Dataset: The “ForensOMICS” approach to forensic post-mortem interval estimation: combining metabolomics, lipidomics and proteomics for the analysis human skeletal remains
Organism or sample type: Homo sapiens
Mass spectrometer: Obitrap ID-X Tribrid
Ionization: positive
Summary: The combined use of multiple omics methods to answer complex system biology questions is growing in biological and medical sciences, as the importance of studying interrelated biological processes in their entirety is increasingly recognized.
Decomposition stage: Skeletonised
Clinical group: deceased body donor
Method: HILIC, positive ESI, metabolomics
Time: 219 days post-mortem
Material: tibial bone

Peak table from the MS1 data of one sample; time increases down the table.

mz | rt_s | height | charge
182.9845 | 843 | 2.2e5 | -
159.9686 | 843 | 1.3e5 | -
113.9632 | 843 | 1.2e5 | -
179.0918 | 843 | 3.3e4 | -
130.1586 | 846 | 1.5e5 | -
126.0585 | 847 | 3.5e4 | -
454.8501 | 847 | 3.5e4 | -
792.0591 | 848 | 2.7e4 | -
769.5443 | 855 | 4.6e4 | -
667.4767 | 855 | 4.0e4 | -
548.3913 | 855 | 2.8e4 | -
118.0858 | 857 | 1.9e5 | -
493.6489 | 857 | 3.2e4 | -
733.5156 | 857 | 3.2e4 | -
756.0306 | 857 | 3.1e4 | -
165.9823 | 861 | 6.1e4 | -
328.2319 | 861 | 4.9e4 | -
372.2588 | 861 | 4.4e4 | -
128.9503 | 861 | 3.3e4 | -
521.3342 | 861 | 2.9e4 | -
704.5084 | 861 | 2.9e4 | -
118.0858 | 865 | 1.4e5 | -
125.9888 | 866 | 4.8e4 | -
124.0865 | 871 | 2.1e5 | -
113.9633 | 871 | 1.1e5 | -
118.0858 | 874 | 1.6e5 | -
127.0578 | 875 | 9.9e4 | -
125.9889 | 877 | 5.6e4 | -
182.9612 | 877 | 3.9e4 | -
165.9823 | 878 | 6.2e4 | -
182.9846 | 882 | 2.1e5 | -
200.9717 | 882 | 5.5e4 | -
223.9877 | 882 | 4.7e4 | -
139.9628 | 882 | 3.7e4 | -
165.9824 | 883 | 5.7e4 | -
179.0918 | 883 | 4.3e4 | -
173.4593 | 883 | 3.3e4 | -
118.0858 | 887 | 2.1e5 | -
113.9633 | 887 | 1.6e5 | -
128.9503 | 887 | 3.6e4 | -
154.9897 | 887 | 2.8e4 | -
184.9849 | 889 | 2.2e5 | -
139.9874 | 889 | 1.6e5 | -
143.9585 | 889 | 1.0e5 | -
140.9952 | 889 | 9.6e4 | -
494.8103 | 889 | 8.8e4 | -
303.8827 | 889 | 8.3e4 | -
186.9803 | 889 | 7.9e4 | -
161.9690 | 889 | 7.9e4 | -
471.7946 | 889 | 7.4e4 | -
141.9828 | 889 | 6.5e4 | -
165.9824 | 892 | 4.6e4 | -
124.0865 | 893 | 1.8e5 | -
533.7162 | 896 | 4.6e4 | -
